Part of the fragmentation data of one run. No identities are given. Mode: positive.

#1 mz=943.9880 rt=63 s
943.996:100 826.852:12 825.513:8 791.690:12 658.533:14 644.003:16 629.011:11 542.074:5 157.081:27

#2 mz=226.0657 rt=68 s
226.068:100 211.100:15 209.096:20 209.050:14 206.982:20 191.144:15 186.109:12 183.982:19 180.075:20 166.041:13 147.104:22 115.091:27 105.035:20 95.084:19

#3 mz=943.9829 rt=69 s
943.997:100 925.748:16 898.175:22 728.010:23 619.756:21 588.201:20 544.336:5

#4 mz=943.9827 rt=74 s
876.841:63 876.352:69 851.952:60 844.285:100 831.321:74 826.728:46 801.410:80 796.417:77 753.905:17 720.475:69 599.581:46 562.768:31 298.134:51

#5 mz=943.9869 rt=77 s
943.997:100 916.511:19 874.912:23 723.101:15 683.000:11 606.844:12 334.982:24 240.936:16

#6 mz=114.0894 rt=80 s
114.091:100 110.975:10 97.069:17 96.081:10 95.053:8 84.957:10

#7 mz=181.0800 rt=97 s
181.078:100 177.980:20 172.085:23 163.029:15 163.007:22 159.970:48 141.954:15 139.963:13 132.959:20 131.976:14 124.046:20 123.043:13 121.032:15 109.099:23

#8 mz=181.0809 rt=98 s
181.083:100 177.981:29 159.969:21 157.979:12 148.972:12 141.961:15 141.933:10 139.964:14 138.083:14 137.106:15 124.057:12 99.937:12 97.931:10 90.930:13

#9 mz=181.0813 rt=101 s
181.080:100 167.005:17 165.093:11 159.966:40 157.976:32 151.013:19 141.956:11 139.036:14 130.967:11 113.961:17 97.970:11 88.930:20

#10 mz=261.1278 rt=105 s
261.130:100 229.912:10 201.164:12 164.940:10

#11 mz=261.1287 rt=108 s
261.130:100 248.937:13 235.087:13 220.065:8 217.079:12 203.073:19 184.991:11 138.092:13 113.059:18 102.057:16

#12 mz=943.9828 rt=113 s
876.793:68 824.039:19 780.029:65 731.873:77 696.668:55 477.733:100 450.772:97 374.166:45 323.094:87 303.932:19

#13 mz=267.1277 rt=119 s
267.128:100 265.148:20 265.112:35 251.195:16 227.125:19 199.049:24 194.904:20 185.900:22 183.084:20 163.137:15 156.887:18 135.004:16 129.093:16 121.083:26

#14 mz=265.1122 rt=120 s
265.114:100 249.072:12 248.089:16 231.143:18 222.108:19 219.165:13 216.909:11 209.117:14 191.117:24 184.131:18 163.073:14 120.076:17 115.091:18 89.932:5

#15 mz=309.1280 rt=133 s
309.130:100 300.142:19 294.989:16 293.084:14 272.018:13 267.045:24 249.025:15 241.147:13 232.071:18 218.051:15 185.083:23 184.071:14 183.054:17 169.052:13

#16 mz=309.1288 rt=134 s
309.128:100 307.110:19 303.186:14 289.922:20 287.874:14 273.182:18 269.979:13 241.951:10 233.006:13 167.108:16 120.083:22

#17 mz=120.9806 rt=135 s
120.979:38 104.009:12 102.969:100 84.960:40

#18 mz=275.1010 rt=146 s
275.104:26 231.119:20 221.117:19 213.113:16 203.090:20 202.086:100 198.005:20 184.073:40 168.075:20 167.049:22 165.126:16 159.090:27 130.063:20 115.059:17

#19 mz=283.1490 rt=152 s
283.152:100 269.155:16 269.086:14 268.084:24 265.109:12 247.236:12 244.040:21 223.147:15 175.102:14 161.077:14 158.101:18 137.045:16 116.069:13 98.031:18

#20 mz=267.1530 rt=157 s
267.157:100 250.148:8 249.147:8 249.116:9 237.069:8 226.099:10 212.921:8 206.988:10 187.093:8 186.136:8 157.114:12 150.090:12 127.076:8 93.069:11

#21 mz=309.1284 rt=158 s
309.130:100 307.120:21 290.889:24 283.029:15 273.142:17 255.076:16 245.090:15 237.063:23 218.054:16 184.071:23 159.115:24 158.999:22 115.076:21 95.084:21

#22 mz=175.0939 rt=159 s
175.097:100 171.007:19 165.029:17 162.976:5 158.973:12 158.094:18 157.085:52 157.059:18 156.960:18 139.961:18 139.077:36 131.085:28 111.081:32

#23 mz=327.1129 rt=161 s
325.166:22 304.901:20 291.157:21 274.065:19 267.146:22 267.085:100 253.089:20 241.044:19 197.090:19 175.038:27 172.982:19 163.040:19 130.057:20 128.948:20

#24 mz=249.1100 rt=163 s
249.108:100 231.099:21 221.929:13 218.095:15 217.079:12 205.047:11 204.084:20 203.062:12 201.049:14 189.094:12 187.072:14 171.078:12 159.078:24 143.107:14

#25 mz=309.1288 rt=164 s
309.130:100 285.022:13 268.052:17 267.146:13 264.924:17 249.106:14 239.088:14 221.153:24 207.100:15 193.068:20 165.073:19 154.011:15 125.101:24 109.064:21

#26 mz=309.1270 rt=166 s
293.118:70 292.008:70 290.082:73 272.107:86 267.153:100 265.165:78 253.147:68 247.970:73 207.000:73 205.128:78 187.045:78 147.066:65 102.099:95 99.044:92

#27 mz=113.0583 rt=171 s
113.059:100 96.085:17

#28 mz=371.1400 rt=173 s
371.141:7 369.215:26 351.216:7 346.203:9 312.117:18 311.193:9 311.110:100 277.176:9 239.153:9 226.998:9 210.163:7 191.147:7 151.111:9 147.118:7

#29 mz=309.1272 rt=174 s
309.129:100 280.848:22 280.055:22 279.056:24 267.120:26 265.106:23 249.128:21 237.118:21 234.116:24 181.050:38 169.122:28 151.048:28 109.070:31 98.972:23

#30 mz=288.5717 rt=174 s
271.158:25 270.054:28 265.041:19 235.126:22 225.151:23 223.028:20 181.046:100 179.021:19 167.072:20 147.065:21 142.118:26 139.046:22 116.983:23 113.057:22

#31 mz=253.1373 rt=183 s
251.119:41 235.939:45 234.954:100 230.009:29 219.099:59 219.070:80 217.191:39 207.140:45 201.060:29 195.141:29 189.126:71 171.983:61 158.999:29 127.085:82

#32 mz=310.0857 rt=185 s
308.156:70 295.146:60 293.203:61 281.088:51 263.105:86 263.078:100 236.996:65 194.201:58 183.073:49 177.002:47 161.057:58 145.058:58 125.003:47 97.032:53

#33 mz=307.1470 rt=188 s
307.151:100 305.142:10 297.138:10 291.110:14 290.139:21 288.080:9 276.116:10 268.052:12 247.134:12 229.065:13 223.100:12 221.109:17 153.094:12 125.059:11

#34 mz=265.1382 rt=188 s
265.141:100 249.148:13 249.097:13 247.071:17 240.992:19 229.084:16 217.094:15 211.031:21 209.123:13 189.087:13 187.939:19 165.073:20 121.063:12 87.047:15

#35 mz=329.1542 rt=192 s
329.155:100 311.200:14 311.143:14 311.119:16 308.914:14 305.312:20 297.990:22 253.099:14 230.118:17 211.075:23 203.116:19 187.064:14 157.017:20 137.062:19

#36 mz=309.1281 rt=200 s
309.128:100 292.886:20 291.109:20 251.087:19 247.180:20 229.110:20 204.172:17 192.998:19 183.129:18 167.095:20 153.096:23 123.016:27 109.063:27 101.021:22

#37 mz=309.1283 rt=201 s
309.133:100 307.112:17 287.915:17 286.096:21 285.066:16 269.917:22 264.086:21 250.101:18 249.912:19 249.110:22 240.927:17 231.940:23 117.097:26 107.047:16

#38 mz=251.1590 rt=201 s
251.162:100 235.124:17 234.941:16 234.227:15 233.137:20 216.950:7 198.928:16 186.933:16 165.163:15 162.093:11 157.124:14 151.070:11 133.072:16 101.059:18

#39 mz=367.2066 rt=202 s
367.209:100 365.108:15 326.879:16 307.198:16 306.141:22 292.168:15 262.983:19 262.009:20 251.132:31 251.107:17 175.034:20 125.091:19 107.101:17 101.055:17

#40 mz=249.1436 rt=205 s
239.930:81 230.922:88 211.077:69 135.076:100 115.071:91

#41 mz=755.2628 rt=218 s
751.948:8 685.491:9 621.835:10 410.025:9 388.798:11 370.875:10 338.109:15 337.203:16 337.104:100 335.219:13 335.179:9 335.126:9 145.101:8 95.059:9

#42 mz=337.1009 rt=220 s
337.104:100 335.180:7 327.404:5 321.189:5 319.199:5 290.063:6 245.071:4 237.121:6 237.085:4 195.101:5 189.010:6 183.105:5 181.084:6 153.130:6

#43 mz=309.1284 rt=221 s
307.188:92 293.142:67 290.207:100 288.087:78 284.932:81 276.090:67 262.212:75 251.214:89 211.062:92 193.143:83 192.103:61 187.151:69 173.116:67 98.094:67

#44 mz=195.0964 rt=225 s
195.098:100 188.975:14 181.020:30 176.980:39 176.002:21 174.984:15 158.969:26 153.952:20 136.071:21 125.057:28 97.058:25 95.082:23

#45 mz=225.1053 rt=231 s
215.024:62 209.140:46 209.077:51 208.145:44 206.974:74 190.952:41 177.058:100 167.095:62 148.817:46 140.131:82 129.001:72 125.071:77 121.100:59 115.999:79

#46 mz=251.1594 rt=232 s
251.160:100 234.950:15 233.928:5 232.134:6 228.962:7 222.170:7 217.085:5 214.922:7 198.070:10 191.938:6 182.002:5 162.001:7 140.915:5 123.034:5

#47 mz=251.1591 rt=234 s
251.160:100 245.046:22 240.760:16 234.944:37 229.116:12 221.926:14 205.158:7 186.908:9 182.083:8 176.131:17 93.069:21

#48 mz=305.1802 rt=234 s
296.146:18 284.001:21 277.090:17 272.093:16 264.098:18 250.863:19 247.149:26 245.151:100 238.141:17 186.092:21 180.894:15 175.039:24 149.077:21 113.060:37

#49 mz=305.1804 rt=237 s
305.183:45 303.151:25 302.870:21 289.145:17 284.155:20 276.076:31 273.100:29 246.153:62 245.153:100 245.118:30 243.021:24 241.041:25 163.961:45 141.094:27

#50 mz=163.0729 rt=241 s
151.067:26 144.031:64 143.997:74 139.846:23 105.039:100 105.019:51 84.966:51

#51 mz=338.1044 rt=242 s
321.204:77 321.122:77 318.917:75 316.106:75 312.941:67 300.905:77 277.083:73 251.088:80 248.118:100 234.190:75 227.146:82 227.102:85 212.195:85 201.156:75

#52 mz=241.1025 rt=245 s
241.106:100 229.071:25 223.055:18 201.951:19 181.779:16 176.020:25 165.052:20 164.085:21 164.075:17 164.070:29 160.116:16 147.080:12 105.038:20

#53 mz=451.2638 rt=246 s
451.263:100 449.263:37 449.254:33 308.113:23 302.150:21 277.037:20 271.122:23 266.148:23 258.859:27 251.122:20 241.032:21 213.153:20 197.014:26 91.052:22

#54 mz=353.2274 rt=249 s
353.230:100 351.203:15 346.377:20 345.096:21 343.880:22 333.890:19 333.202:17 317.258:19 308.127:16 291.889:13 245.128:17 189.134:19 181.055:21 177.092:15

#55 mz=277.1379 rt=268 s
277.141:100 273.103:17 266.951:20 257.094:19 256.944:28 255.118:29 253.013:19 251.944:27 247.062:19 236.157:22 204.876:19 201.134:17

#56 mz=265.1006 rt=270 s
265.104:100 263.077:5 262.786:3 246.073:8 241.066:8 229.074:7 228.944:4 212.906:9 186.090:11 181.905:7 115.069:6

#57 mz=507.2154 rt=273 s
505.313:20 471.980:19 399.768:22 388.104:20 320.872:21 301.099:18 299.908:27 266.108:20 265.103:100 245.140:21 227.125:34 203.102:20 113.055:26 101.061:18

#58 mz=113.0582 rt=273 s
113.110:11 113.059:100 113.036:8 112.050:10

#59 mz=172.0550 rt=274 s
172.055:100 163.057:59 163.025:73 155.106:29 149.929:54 145.022:30 142.998:56 142.066:46 126.991:37

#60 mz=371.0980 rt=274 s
371.101:100 343.110:9 334.297:7 329.208:8 328.963:8 275.079:19 261.049:7 259.102:7 257.073:7 249.070:12 229.040:7 213.045:8 124.988:8 113.062:14

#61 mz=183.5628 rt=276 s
181.062:92 181.038:49 180.070:47 179.025:61 177.975:57 174.052:55 172.052:71 163.057:53 163.029:100 159.965:84 152.058:49 145.014:53 142.997:65 125.057:76

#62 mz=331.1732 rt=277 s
329.281:27 316.180:31 292.147:27 290.909:36 275.177:24 274.893:24 265.125:34 256.844:25 213.182:26 198.109:26 189.005:36 157.096:24 123.039:30 113.059:100

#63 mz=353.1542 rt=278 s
353.154:100 337.861:20 330.920:31 321.132:16 319.258:23 314.123:19 310.919:24 236.163:23 213.127:19 211.103:20 178.055:22 171.125:25 167.105:43 121.104:27

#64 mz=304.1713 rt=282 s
302.088:20 289.017:18 287.158:19 287.057:14 282.132:26 257.068:20 253.108:12 241.252:18 229.216:17 193.126:13 177.090:16 133.049:12 113.058:100 101.095:16

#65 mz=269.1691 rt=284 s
269.172:84 252.159:14 251.242:11 250.901:14 249.236:12 248.965:16 242.916:10 240.124:15 236.004:16 229.086:10 223.132:100 163.017:10 147.087:18 140.955:10

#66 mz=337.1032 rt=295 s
337.105:100 329.050:21 327.394:18 321.115:13 318.216:15 314.271:13 305.085:22 301.884:20 301.166:11 285.218:11 241.116:18 237.116:12 191.108:12 110.931:11

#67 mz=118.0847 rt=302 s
118.087:100 100.997:9

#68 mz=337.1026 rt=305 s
337.105:100 335.214:17 335.193:9 310.035:10 301.240:9 299.177:8 296.167:13 289.112:8 281.189:8 281.079:7 266.951:9 261.155:7 209.163:13 149.125:8

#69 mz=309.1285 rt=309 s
309.133:100 289.915:10 263.079:23 263.041:12 249.072:12 246.867:9 232.073:10 189.115:11 189.095:9 181.122:12 172.069:11 169.980:9 163.113:9 151.075:9

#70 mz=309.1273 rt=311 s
309.129:100 305.187:14 301.019:10 299.904:12 299.125:11 295.130:15 273.854:14 271.089:9 264.086:13 255.872:16 232.957:10 210.149:10 209.056:16 117.091:10

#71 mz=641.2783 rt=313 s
571.102:69 486.214:67 471.189:78 453.169:96 423.154:76 377.048:67 375.098:65 313.075:82 283.098:100 263.082:65 227.130:76 225.130:61 173.097:80 167.100:65

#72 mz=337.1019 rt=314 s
337.107:100 335.218:80 335.170:22 335.121:22 310.172:18 296.140:18 291.144:19 286.356:27 277.120:26 247.187:21 229.053:24 227.086:23 159.120:23 153.057:22

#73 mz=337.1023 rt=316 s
337.099:100 335.225:38 298.867:17 297.196:15 290.119:15 283.160:20 273.100:19 271.090:19 260.911:21 254.177:17 231.886:18 213.220:21 176.081:29 139.032:29

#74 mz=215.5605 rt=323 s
204.056:20 201.823:9 197.007:17 196.093:11 195.050:37 179.001:15 162.098:18 160.989:10 105.033:100 97.054:19 95.047:19

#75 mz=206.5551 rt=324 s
205.019:9 204.059:11 204.036:25 203.862:7 197.014:27 195.045:31 188.002:11 179.000:19 164.983:7 161.012:9 160.992:15 106.034:10 105.032:100 105.009:11

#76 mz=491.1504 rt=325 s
475.104:11 403.175:9 372.073:9 371.077:9 334.094:100 334.035:8 327.057:12 325.159:10 285.064:9 273.067:8 267.056:13 178.999:12 149.060:21 105.032:22

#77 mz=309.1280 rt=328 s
309.130:100 293.219:6 281.146:5 245.093:8 217.161:7 205.033:7 199.946:6 185.072:8 175.110:5 173.113:7 159.075:8 149.133:5 142.938:4 101.059:5

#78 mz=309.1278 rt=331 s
309.130:100 307.197:10 300.111:12 279.199:8 279.149:9 279.043:10 248.130:10 245.062:8 232.128:10 224.888:10 201.165:8 193.115:8 192.103:12 102.055:12

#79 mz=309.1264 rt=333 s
309.130:100 299.892:11 295.085:9 293.899:14 291.195:7 264.128:11 235.087:8 223.041:11 194.043:7 191.177:8 142.934:8 121.100:9 117.091:7 95.082:8

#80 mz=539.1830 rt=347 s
539.185:100 537.203:15 527.238:14 510.248:14 436.190:16 422.961:13 400.847:17 385.193:14 345.417:18 327.105:13 265.151:23 239.094:13 198.153:14 195.085:15

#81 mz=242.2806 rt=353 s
242.282:100 240.235:4 183.146:13 110.119:16

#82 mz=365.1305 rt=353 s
354.220:95 348.378:76 343.194:84 328.111:78 327.881:68 305.215:86 288.192:59 279.885:70 239.132:62 235.087:62 226.103:86 215.068:62 189.167:86 189.000:100

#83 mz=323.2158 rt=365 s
323.220:100 321.707:14 321.242:23 247.087:15 217.155:12 217.120:24 215.097:27 181.122:20 139.145:8 125.095:15

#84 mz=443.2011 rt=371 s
443.206:100 434.064:23 427.105:29 425.259:26 392.802:32 364.263:25 339.118:23 321.304:23 275.062:22 255.847:25 233.152:22 206.067:23 161.065:38 79.041:26

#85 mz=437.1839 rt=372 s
437.186:100 435.284:31 435.171:34 421.918:29 420.181:32 419.176:50 416.466:34 373.434:25 371.166:28 345.895:25 341.259:27 287.199:25 257.077:25 83.007:28

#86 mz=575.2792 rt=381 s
575.281:100 573.625:17 573.396:26 573.335:20 567.341:19 567.270:19 541.362:15 515.273:15 495.324:22 457.137:20 422.066:21 311.692:15 132.075:18 111.080:16

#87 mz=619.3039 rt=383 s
619.306:100 617.365:16 586.098:15 560.980:15 521.062:16 500.309:16 477.991:17 423.819:16 414.868:15 352.352:26 285.952:15 285.080:15 269.940:18 263.232:15

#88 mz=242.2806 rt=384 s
242.281:100 219.056:22 194.130:25 161.080:25 159.000:17 105.024:25

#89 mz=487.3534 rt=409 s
463.837:50 441.802:100 424.836:50 376.782:19 374.817:44 354.114:56 348.786:62 334.760:87 307.913:87 305.110:50 299.787:94 261.793:84 147.118:94 118.979:75

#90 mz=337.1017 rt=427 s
337.101:100 335.168:19 301.222:19 294.076:25 255.875:19 173.013:14

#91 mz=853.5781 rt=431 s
853.588:100 851.548:17 850.647:17 849.677:15 849.599:14 807.993:14 786.277:13 665.816:15 645.071:16 585.894:13 543.950:14 515.253:13 228.017:14 156.991:19

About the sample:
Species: Homo sapiens
MS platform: maXis
Sample: time: Week 5; clinical group: healthy; material: skin swab, chest; method: reverse phase C18, positive ESI, Maxis Impact II
Data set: Lululemon clothes study
Tags: clothes, beauty
MassIVE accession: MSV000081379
